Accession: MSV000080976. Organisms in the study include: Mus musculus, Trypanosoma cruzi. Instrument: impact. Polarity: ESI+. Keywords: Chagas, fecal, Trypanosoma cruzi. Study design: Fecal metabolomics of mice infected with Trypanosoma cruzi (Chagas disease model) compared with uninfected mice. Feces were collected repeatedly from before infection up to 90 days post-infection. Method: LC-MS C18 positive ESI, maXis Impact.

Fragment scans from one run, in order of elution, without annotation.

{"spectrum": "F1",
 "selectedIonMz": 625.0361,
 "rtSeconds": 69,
 "ms2": {"475.993": 21,"477.991": 36,"540.007": 101,"558.018": 36,"622.029": 999,"623.032": 172}}

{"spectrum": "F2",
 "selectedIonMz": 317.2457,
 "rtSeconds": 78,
 "ms2": {"105.034": 523,"106.037": 69,"149.060": 999,"150.065": 117,"151.064": 52}}

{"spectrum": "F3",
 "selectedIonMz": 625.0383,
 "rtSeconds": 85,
 "ms2": {"475.994": 22,"477.990": 37,"540.006": 101,"558.017": 35,"622.029": 999,"623.032": 177}}

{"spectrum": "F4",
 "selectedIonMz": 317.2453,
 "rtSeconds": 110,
 "ms2": {"105.034": 489,"149.030": 37,"149.060": 999,"150.062": 120}}

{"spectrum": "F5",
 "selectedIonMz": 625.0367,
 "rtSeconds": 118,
 "ms2": {"475.994": 24,"477.989": 38,"540.006": 103,"558.018": 36,"622.029": 999,"623.032": 165}}

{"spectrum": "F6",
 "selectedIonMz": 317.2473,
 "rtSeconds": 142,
 "ms2": {"105.034": 368,"106.038": 42,"149.060": 999,"150.061": 117}}

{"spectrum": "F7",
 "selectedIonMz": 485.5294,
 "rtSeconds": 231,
 "ms2": {"156.079": 62,"197.006": 55,"311.082": 212,"349.027": 96,"367.039": 186,"385.050": 999,"386.051": 276,"387.053": 96,"403.068": 68,"428.855": 69,"446.871": 54,"477.990": 54}}

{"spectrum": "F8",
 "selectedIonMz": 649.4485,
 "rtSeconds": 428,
 "ms2": {"184.076": 61,"337.103": 159,"649.447": 999}}

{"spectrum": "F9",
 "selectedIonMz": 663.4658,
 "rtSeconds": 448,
 "ms2": {"320.867": 15,"622.028": 33,"663.466": 999}}

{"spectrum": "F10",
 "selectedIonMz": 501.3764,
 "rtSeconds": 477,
 "ms2": {"90.976": 71,"158.967": 64,"184.889": 112,"226.952": 56,"501.377": 999}}

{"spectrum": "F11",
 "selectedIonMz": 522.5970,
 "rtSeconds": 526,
 "ms2": {"184.890": 236,"252.877": 129,"522.598": 999}}

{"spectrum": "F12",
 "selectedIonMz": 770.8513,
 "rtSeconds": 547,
 "ms2": {"90.976": 96,"158.966": 232,"184.075": 66,"226.952": 999,"294.943": 54,"362.926": 171,"430.913": 111}}

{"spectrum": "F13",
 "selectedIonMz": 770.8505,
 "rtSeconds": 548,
 "ms2": {"158.965": 248,"226.952": 999,"227.963": 54,"252.884": 52,"294.937": 92,"362.931": 227,"430.922": 117}}

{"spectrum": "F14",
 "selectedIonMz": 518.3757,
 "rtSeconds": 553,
 "ms2": {"158.963": 113,"184.888": 87,"226.955": 63,"249.068": 61,"252.876": 53,"305.132": 225,"361.195": 999,"362.194": 248,"417.257": 531,"418.262": 151,"452.378": 46,"473.321": 289,"474.319": 109}}

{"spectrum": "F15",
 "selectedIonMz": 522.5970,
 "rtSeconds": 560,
 "ms2": {"184.889": 312,"185.890": 52,"202.897": 36,"216.923": 53,"250.885": 45,"252.878": 360,"270.318": 39,"320.865": 63,"522.596": 999}}

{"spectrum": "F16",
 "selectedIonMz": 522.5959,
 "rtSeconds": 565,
 "ms2": {"158.964": 58,"182.899": 56,"184.890": 468,"252.878": 324,"270.317": 57,"320.866": 94,"522.599": 999}}

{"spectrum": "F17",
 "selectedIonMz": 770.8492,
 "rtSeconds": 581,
 "ms2": {"90.976": 33,"158.965": 170,"226.911": 36,"226.952": 999,"227.957": 31,"228.957": 33,"265.961": 48,"294.941": 50,"362.926": 165,"430.915": 98}}

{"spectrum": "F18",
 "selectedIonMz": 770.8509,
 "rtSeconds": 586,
 "ms2": {"90.979": 85,"129.988": 44,"158.964": 241,"200.953": 26,"216.923": 52,"226.952": 999,"265.962": 83,"294.937": 96,"362.926": 124,"430.917": 145}}

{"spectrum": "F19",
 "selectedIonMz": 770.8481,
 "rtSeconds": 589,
 "ms2": {"90.979": 75,"158.964": 142,"216.923": 26,"226.952": 999,"227.950": 25,"228.956": 38,"265.968": 81,"294.941": 57,"362.927": 178,"430.910": 90,"627.531": 28}}

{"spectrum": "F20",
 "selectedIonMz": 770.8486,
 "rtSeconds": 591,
 "ms2": {"90.978": 103,"158.966": 187,"216.923": 39,"226.952": 999,"227.955": 79,"228.954": 39,"265.964": 93,"294.944": 42,"320.861": 38,"362.928": 225,"388.855": 49,"430.914": 126,"498.898": 43,"627.540": 48}}

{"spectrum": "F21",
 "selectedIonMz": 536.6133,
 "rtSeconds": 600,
 "ms2": {"90.978": 28,"128.953": 19,"129.988": 112,"158.965": 43,"184.890": 20,"197.977": 45,"200.950": 25,"226.952": 19,"265.964": 39,"270.321": 25,"282.316": 75,"286.312": 36,"520.574": 44,"536.613": 999}}

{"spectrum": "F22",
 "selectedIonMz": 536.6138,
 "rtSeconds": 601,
 "ms2": {"71.087": 17,"90.979": 26,"129.988": 128,"158.965": 52,"197.975": 34,"226.956": 30,"265.962": 24,"270.313": 25,"282.280": 22,"282.317": 53,"284.331": 28,"286.313": 16,"520.580": 40,"536.613": 999}}

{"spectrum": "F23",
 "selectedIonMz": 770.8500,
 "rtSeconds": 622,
 "ms2": {"90.977": 85,"129.989": 40,"158.964": 199,"197.976": 28,"200.953": 28,"216.924": 37,"226.952": 999,"227.957": 42,"265.964": 64,"294.941": 92,"362.888": 41,"362.927": 230,"430.911": 81}}

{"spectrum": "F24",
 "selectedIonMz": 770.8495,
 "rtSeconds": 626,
 "ms2": {"90.976": 39,"129.987": 32,"158.965": 193,"197.974": 24,"216.920": 22,"226.952": 999,"227.958": 41,"228.957": 25,"265.964": 135,"294.941": 82,"362.927": 206,"430.913": 98,"498.905": 53}}

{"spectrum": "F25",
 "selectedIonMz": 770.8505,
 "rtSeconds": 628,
 "ms2": {"90.978": 44,"129.987": 37,"158.965": 195,"216.926": 36,"226.952": 999,"227.957": 46,"265.963": 76,"294.937": 66,"362.926": 172,"430.914": 124,"498.910": 24}}

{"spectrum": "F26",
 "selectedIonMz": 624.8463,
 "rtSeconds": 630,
 "ms2": {"216.924": 25,"226.952": 72,"475.995": 26,"477.990": 36,"540.005": 103,"558.017": 34,"622.029": 999,"623.032": 175}}

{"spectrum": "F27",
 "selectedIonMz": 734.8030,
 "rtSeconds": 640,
 "ms2": {"90.977": 95,"129.987": 57,"158.965": 217,"216.925": 61,"218.920": 36,"226.953": 999,"227.958": 40,"243.941": 26,"265.964": 108,"294.940": 50,"362.924": 126,"420.882": 31,"430.913": 60,"732.494": 37}}

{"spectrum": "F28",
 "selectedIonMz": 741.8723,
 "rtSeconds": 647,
 "ms2": {"90.977": 79,"129.990": 194,"158.965": 198,"197.976": 111,"216.921": 74,"226.952": 999,"243.940": 58,"265.963": 955,"266.967": 97,"294.943": 61,"362.923": 104,"401.940": 133,"430.918": 80,"739.177": 74}}

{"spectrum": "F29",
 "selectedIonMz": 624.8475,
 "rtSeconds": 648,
 "ms2": {"158.965": 26,"216.922": 34,"226.952": 58,"393.972": 27,"477.988": 36,"540.006": 102,"558.016": 44,"622.029": 999,"623.033": 148}}

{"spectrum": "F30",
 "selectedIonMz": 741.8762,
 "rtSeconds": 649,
 "ms2": {"90.979": 101,"129.988": 330,"158.965": 305,"200.954": 153,"216.922": 151,"226.952": 999,"265.962": 859,"294.936": 96,"336.937": 63,"362.928": 161,"401.940": 157,"469.929": 100,"738.664": 69,"738.829": 91}}

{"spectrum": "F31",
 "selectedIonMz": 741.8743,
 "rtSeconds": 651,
 "ms2": {"90.978": 72,"129.988": 228,"158.963": 169,"197.980": 82,"200.954": 113,"216.924": 67,"226.952": 734,"265.963": 999,"266.966": 59,"294.941": 117,"362.926": 81,"401.940": 132,"430.914": 76,"469.926": 78}}

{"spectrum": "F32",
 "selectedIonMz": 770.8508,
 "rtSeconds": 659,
 "ms2": {"90.976": 46,"129.991": 26,"158.964": 200,"197.973": 25,"226.952": 999,"227.959": 31,"265.963": 77,"294.939": 74,"362.927": 188,"430.915": 166,"498.896": 25}}

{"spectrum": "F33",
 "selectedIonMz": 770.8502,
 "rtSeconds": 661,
 "ms2": {"90.978": 33,"129.986": 22,"158.965": 153,"226.952": 999,"227.956": 58,"265.962": 59,"294.941": 53,"362.927": 268,"363.934": 26,"401.937": 28,"430.915": 124,"498.906": 24}}

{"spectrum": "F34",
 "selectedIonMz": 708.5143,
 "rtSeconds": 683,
 "ms2": {"129.988": 250,"158.966": 244,"197.973": 89,"226.952": 498,"265.963": 591,"495.266": 740,"496.270": 260,"551.328": 999,"552.335": 336,"607.388": 899,"608.394": 450,"663.454": 803,"664.457": 398,"665.456": 120}}

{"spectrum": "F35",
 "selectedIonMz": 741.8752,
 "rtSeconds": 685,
 "ms2": {"90.978": 91,"129.987": 220,"158.963": 172,"197.976": 116,"200.952": 79,"216.924": 51,"226.954": 925,"265.963": 999,"266.966": 69,"362.926": 125,"401.941": 120,"430.910": 80,"469.927": 105,"739.349": 44}}

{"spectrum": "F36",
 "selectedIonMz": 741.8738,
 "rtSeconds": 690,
 "ms2": {"90.977": 188,"129.988": 230,"158.963": 277,"197.973": 122,"200.952": 75,"226.953": 999,"265.963": 935,"266.965": 121,"294.937": 100,"333.948": 101,"362.927": 130,"401.939": 178,"738.834": 87,"738.992": 60}}

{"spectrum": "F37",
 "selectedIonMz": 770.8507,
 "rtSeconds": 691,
 "ms2": {"90.976": 61,"129.989": 27,"158.965": 190,"226.952": 999,"227.958": 32,"265.962": 43,"294.940": 72,"362.926": 214,"430.916": 140,"498.903": 23}}

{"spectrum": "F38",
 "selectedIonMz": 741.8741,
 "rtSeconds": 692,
 "ms2": {"90.977": 102,"129.988": 219,"158.964": 223,"197.977": 156,"200.954": 53,"226.952": 935,"265.963": 999,"266.968": 91,"333.955": 41,"362.931": 105,"401.939": 233,"469.922": 70,"739.006": 83,"739.166": 44}}

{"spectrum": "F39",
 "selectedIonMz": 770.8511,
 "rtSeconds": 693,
 "ms2": {"90.977": 44,"129.987": 24,"158.965": 148,"226.952": 999,"227.957": 27,"265.960": 79,"294.940": 73,"362.927": 195,"430.914": 109,"498.899": 29}}

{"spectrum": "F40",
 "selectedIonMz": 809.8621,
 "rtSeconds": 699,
 "ms2": {"90.977": 85,"129.988": 144,"158.964": 225,"197.975": 70,"226.952": 999,"265.963": 758,"266.965": 92,"333.947": 62,"362.930": 206,"401.940": 230,"430.917": 104,"469.924": 122,"797.137": 49,"808.346": 51}}

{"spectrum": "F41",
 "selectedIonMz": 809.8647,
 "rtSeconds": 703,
 "ms2": {"90.978": 58,"129.987": 155,"158.965": 170,"197.976": 59,"226.952": 999,"227.959": 67,"265.963": 880,"294.943": 45,"333.951": 75,"362.925": 175,"401.938": 274,"430.915": 108,"469.925": 144,"806.342": 42}}

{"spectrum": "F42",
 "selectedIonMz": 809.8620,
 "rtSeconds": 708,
 "ms2": {"90.977": 68,"129.987": 140,"158.964": 173,"226.953": 999,"227.958": 69,"265.963": 819,"294.940": 101,"304.969": 53,"333.953": 70,"362.926": 161,"401.938": 278,"430.916": 119,"469.925": 162,"797.133": 41}}

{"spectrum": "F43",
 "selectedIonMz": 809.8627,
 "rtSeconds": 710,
 "ms2": {"129.988": 157,"158.966": 184,"197.976": 70,"226.952": 767,"265.963": 999,"266.967": 42,"294.941": 41,"304.979": 41,"333.951": 72,"362.926": 195,"401.939": 313,"430.914": 130,"469.926": 99,"537.902": 37}}

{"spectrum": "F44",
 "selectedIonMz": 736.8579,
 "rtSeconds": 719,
 "ms2": {"90.978": 97,"158.965": 260,"197.973": 52,"218.926": 38,"226.952": 999,"227.955": 57,"243.939": 38,"265.965": 302,"266.968": 36,"294.941": 88,"362.928": 167,"430.917": 103,"431.921": 39,"498.904": 34}}

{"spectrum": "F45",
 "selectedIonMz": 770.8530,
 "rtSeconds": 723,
 "ms2": {"90.977": 72,"158.965": 189,"226.952": 999,"265.961": 35,"294.940": 72,"362.926": 189,"430.914": 134,"498.906": 26}}

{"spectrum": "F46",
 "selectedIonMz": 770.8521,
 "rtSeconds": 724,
 "ms2": {"90.977": 67,"158.965": 183,"226.952": 999,"227.956": 25,"228.955": 26,"265.964": 45,"294.940": 74,"362.927": 201,"363.933": 20,"430.914": 146,"498.900": 27}}

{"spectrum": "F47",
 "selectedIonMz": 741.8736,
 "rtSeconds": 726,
 "ms2": {"129.988": 246,"158.964": 204,"197.973": 187,"200.956": 175,"216.923": 74,"226.952": 999,"265.961": 920,"266.968": 68,"333.950": 62,"336.928": 60,"362.923": 81,"401.935": 111,"430.913": 72,"469.925": 70}}

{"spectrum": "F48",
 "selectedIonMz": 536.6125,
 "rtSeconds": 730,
 "ms2": {"129.988": 91,"158.965": 112,"197.975": 29,"200.951": 34,"226.953": 25,"284.326": 25,"520.574": 25,"536.614": 999}}

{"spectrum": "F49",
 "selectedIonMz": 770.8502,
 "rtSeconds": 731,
 "ms2": {"90.977": 38,"158.965": 173,"226.952": 999,"227.955": 36,"294.940": 69,"362.927": 253,"430.914": 183,"498.899": 28,"566.887": 27}}

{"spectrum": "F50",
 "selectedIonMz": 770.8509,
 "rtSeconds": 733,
 "ms2": {"90.977": 49,"158.965": 173,"226.952": 999,"227.956": 42,"294.940": 65,"362.928": 222,"430.913": 159,"498.900": 27}}
